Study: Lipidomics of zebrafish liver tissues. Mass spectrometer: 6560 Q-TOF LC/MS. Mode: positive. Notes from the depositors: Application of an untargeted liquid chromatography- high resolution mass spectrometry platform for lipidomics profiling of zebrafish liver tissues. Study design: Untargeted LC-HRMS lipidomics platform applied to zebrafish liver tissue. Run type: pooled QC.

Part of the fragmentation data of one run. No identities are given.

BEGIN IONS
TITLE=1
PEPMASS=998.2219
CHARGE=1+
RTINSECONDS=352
227.0801 102
373.1038 78
388.3901 65
787.1033 68
818.9969 34
900.5306 36
918.0259 35
998.2254 999
END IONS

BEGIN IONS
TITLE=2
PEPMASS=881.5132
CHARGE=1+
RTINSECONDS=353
73.0592 206
184.0704 108
185.0764 142
186.0764 141
221.0857 180
268.2360 295
298.3510 61
313.2699 68
342.0243 34
416.0222 65
473.2377 26
475.0034 89
549.0209 43
552.7762 24
624.0347 76
671.9536 92
685.0034 58
698.4700 152
794.4791 223
800.5218 52
846.1004 50
881.5070 999
END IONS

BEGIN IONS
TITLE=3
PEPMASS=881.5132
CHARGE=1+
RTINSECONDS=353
311.2576 113
359.0266 158
509.1932 130
549.0248 38
597.9312 172
641.0665 66
698.0561 71
756.0814 111
794.4733 107
881.5137 999
END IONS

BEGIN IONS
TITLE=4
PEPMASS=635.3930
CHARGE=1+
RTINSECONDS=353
123.0408 208
148.0679 145
313.1777 666
314.1805 205
456.9110 90
461.9499 308
553.3863 999
554.3942 97
586.3842 57
601.3172 68
END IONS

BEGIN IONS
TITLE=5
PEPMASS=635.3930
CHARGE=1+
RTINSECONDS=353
171.1163 71
313.1768 54
345.2651 105
417.0241 112
531.1000 78
553.3898 999
554.3583 75
554.3921 83
554.5372 28
599.4873 43
END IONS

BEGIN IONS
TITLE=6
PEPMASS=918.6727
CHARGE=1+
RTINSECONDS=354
87.0452 220
133.0842 146
163.0407 174
237.2176 76
255.2279 492
283.2639 217
309.1912 251
341.3402 305
355.2300 34
387.3160 282
456.3243 161
534.9671 108
595.4768 157
861.1773 82
918.6735 999
END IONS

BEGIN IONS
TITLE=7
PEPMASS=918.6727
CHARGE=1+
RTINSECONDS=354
75.9425 26
177.1078 51
183.0018 118
617.3673 42
633.2290 144
697.0643 153
769.5517 46
778.5338 44
810.5982 28
828.5443 40
918.6707 999
END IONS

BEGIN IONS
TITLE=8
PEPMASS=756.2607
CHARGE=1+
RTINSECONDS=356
60.0642 504
175.1106 999
184.0728 360
185.0756 381
207.0281 316
355.0616 187
371.1036 872
387.1950 283
429.0836 510
445.1213 357
475.0000 397
519.1291 539
527.0985 168
579.1266 605
680.1602 112
748.5107 222
756.2625 497
END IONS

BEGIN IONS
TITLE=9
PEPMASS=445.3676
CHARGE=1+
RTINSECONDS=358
95.0843 868
97.0984 688
147.0629 395
151.1438 325
163.1484 311
165.0544 385
307.2978 215
341.0163 999
342.0153 563
347.2591 728
355.0700 877
427.3489 264
429.0882 915
429.1299 79
430.0929 256
END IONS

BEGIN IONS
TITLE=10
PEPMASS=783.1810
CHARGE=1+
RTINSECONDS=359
105.1046 101
184.0703 142
186.0787 109
225.0563 195
283.0452 57
373.0986 153
374.0941 161
375.1198 45
433.0851 195
446.1193 58
449.1123 61
450.1142 39
702.0561 88
706.2005 144
725.1743 116
783.1821 999
END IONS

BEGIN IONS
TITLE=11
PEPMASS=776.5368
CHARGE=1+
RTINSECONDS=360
86.0940 125
184.0722 999
279.2271 78
308.2653 30
311.0919 37
341.0139 47
355.0725 113
427.3046 21
431.0670 43
445.1148 35
463.2266 73
477.0413 70
509.0935 77
551.0175 34
552.0134 57
571.4668 42
593.4467 44
613.4335 34
640.0758 31
717.4490 67
776.5329 298
END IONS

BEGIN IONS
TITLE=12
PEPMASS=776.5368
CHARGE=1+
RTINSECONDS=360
104.1065 228
124.9987 311
183.1049 197
184.0731 999
223.0624 186
238.0761 269
311.0943 528
353.0543 186
371.0996 877
429.0917 77
441.2713 409
491.0889 174
504.1151 165
505.0723 74
521.0728 101
564.0745 182
591.4540 105
639.0872 358
655.1198 289
697.0826 266
717.2021 133
728.1788 723
END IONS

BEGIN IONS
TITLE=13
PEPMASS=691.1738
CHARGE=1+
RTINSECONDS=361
86.0982 42
241.2123 336
269.2479 352
283.0456 82
297.2733 534
299.0785 629
356.0693 232
359.0597 259
434.0903 102
441.5295 776
489.0574 211
568.0723 368
691.1727 999
END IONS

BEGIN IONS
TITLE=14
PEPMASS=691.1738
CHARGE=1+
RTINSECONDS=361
184.0714 221
299.2014 49
359.0659 153
418.0168 93
557.2858 49
663.4442 76
691.1689 999
END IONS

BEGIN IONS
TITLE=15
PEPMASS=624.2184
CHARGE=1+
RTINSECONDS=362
244.1308 46
288.2011 81
326.9619 49
327.2888 154
343.0162 117
345.0104 75
358.0447 112
400.9834 149
401.9832 95
415.0151 105
429.0857 38
433.0452 189
489.0535 999
490.0503 33
505.0841 65
506.0855 202
548.1207 36
567.3224 47
582.0818 45
588.5254 87
606.5806 29
END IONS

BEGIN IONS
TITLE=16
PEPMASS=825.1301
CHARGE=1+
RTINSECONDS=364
71.0840 227
86.0972 185
147.0675 41
184.0729 999
269.2426 144
383.2098 277
476.9944 126
479.0015 79
487.1427 91
492.0548 105
565.0367 165
621.4877 87
643.4693 181
764.6104 82
803.5351 35
825.1285 707
END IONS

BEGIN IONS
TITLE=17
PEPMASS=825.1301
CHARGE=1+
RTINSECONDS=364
160.1922 50
184.0708 390
269.0237 89
357.0686 83
357.3378 250
509.0821 114
700.0471 49
719.0723 166
778.5380 312
825.1193 999
END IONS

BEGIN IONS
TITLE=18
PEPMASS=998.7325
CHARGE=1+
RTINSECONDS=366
71.0886 71
89.0614 282
281.0548 45
283.2685 999
296.2285 541
370.7857 171
415.0328 155
549.0174 154
778.5286 214
795.3557 59
801.5774 36
909.4086 136
921.0834 109
940.5379 113
947.1968 64
998.7258 544
END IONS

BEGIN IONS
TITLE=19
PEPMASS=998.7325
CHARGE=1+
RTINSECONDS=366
73.0673 156
89.0592 106
221.0849 130
283.2666 188
341.0161 109
355.0740 180
429.0529 163
504.1130 150
533.8083 44
577.1169 123
593.1229 173
617.3632 185
700.0244 138
958.1727 193
998.7320 999
END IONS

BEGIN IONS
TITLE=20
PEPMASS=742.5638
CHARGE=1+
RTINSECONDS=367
177.1138 354
184.0781 129
224.0822 279
255.2344 182
284.2686 130
369.2960 93
371.1047 225
417.0310 165
489.0523 311
506.1094 96
507.0952 80
531.1018 114
538.0894 160
564.3842 136
565.0683 176
579.0363 222
636.4424 84
638.1011 112
705.4108 106
725.4521 135
737.5495 275
742.5737 999
END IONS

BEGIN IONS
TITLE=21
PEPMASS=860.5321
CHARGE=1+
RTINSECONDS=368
109.1035 258
149.0583 103
184.0750 327
186.0814 143
207.9978 72
265.1593 140
269.2446 203
281.0448 91
311.1000 116
401.3234 136
415.0392 90
432.8749 73
476.0055 75
565.0548 81
577.1500 111
740.5086 169
778.5413 999
802.5346 181
803.5408 170
809.4839 109
842.1785 157
860.5354 262
END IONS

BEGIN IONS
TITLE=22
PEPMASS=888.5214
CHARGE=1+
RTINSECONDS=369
100.1097 123
184.0714 121
493.2507 58
576.2998 43
646.4806 21
770.4857 64
783.4786 83
803.5419 35
803.5907 31
828.5483 230
829.5618 43
830.5529 105
866.4323 47
880.6380 274
888.5134 999
END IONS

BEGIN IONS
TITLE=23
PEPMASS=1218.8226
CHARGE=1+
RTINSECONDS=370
86.0955 111
183.1015 281
645.4800 83
769.4796 230
802.5299 278
804.5612 200
828.5511 999
829.5547 170
830.5681 125
1123.9836 49
END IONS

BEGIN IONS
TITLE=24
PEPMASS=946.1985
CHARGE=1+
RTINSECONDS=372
69.0464 134
309.2760 85
310.2897 125
371.9195 119
706.4211 83
828.5402 113
829.5490 198
830.5523 66
844.5342 33
914.5119 36
946.1926 999
END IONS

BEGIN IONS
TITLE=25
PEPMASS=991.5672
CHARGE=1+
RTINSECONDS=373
91.0759 106
172.0683 150
224.0883 160
769.4760 185
812.5374 113
828.5535 999
829.1085 99
829.6367 55
END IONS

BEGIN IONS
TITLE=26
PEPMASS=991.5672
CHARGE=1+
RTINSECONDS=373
828.5513 999
831.5701 63
910.5562 298
955.4648 48
END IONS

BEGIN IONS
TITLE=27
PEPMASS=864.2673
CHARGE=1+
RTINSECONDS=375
73.0462 41
98.9837 97
125.0005 156
184.0734 814
197.0748 42
221.0850 182
267.0005 156
311.0948 30
341.0140 162
355.0706 633
371.0992 121
417.0356 93
429.0876 124
475.9961 55
542.1140 39
551.0195 65
624.0376 46
713.1027 44
782.5581 72
806.5656 999
807.5677 78
839.5278 68
END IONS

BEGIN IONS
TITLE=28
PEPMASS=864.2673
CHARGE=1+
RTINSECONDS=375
60.0804 119
184.0720 113
221.0829 64
281.0497 163
309.2787 42
355.0699 175
355.1162 34
356.0688 59
370.9805 54
371.1020 147
429.0925 62
445.1230 62
446.1155 45
577.1215 37
577.4235 42
639.0942 46
679.5692 64
788.1132 44
806.5701 999
807.5798 43
808.6743 36
864.2657 34
END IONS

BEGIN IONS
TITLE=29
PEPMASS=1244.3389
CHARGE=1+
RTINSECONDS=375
127.0402 117
769.4661 59
770.1200 71
770.4489 58
805.5440 46
828.5519 999
829.5516 304
854.5676 504
855.5665 353
END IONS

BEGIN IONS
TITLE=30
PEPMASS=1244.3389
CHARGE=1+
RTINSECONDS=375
771.1155 35
828.5510 999
829.5588 193
854.5687 491
855.5612 80
863.4322 28
END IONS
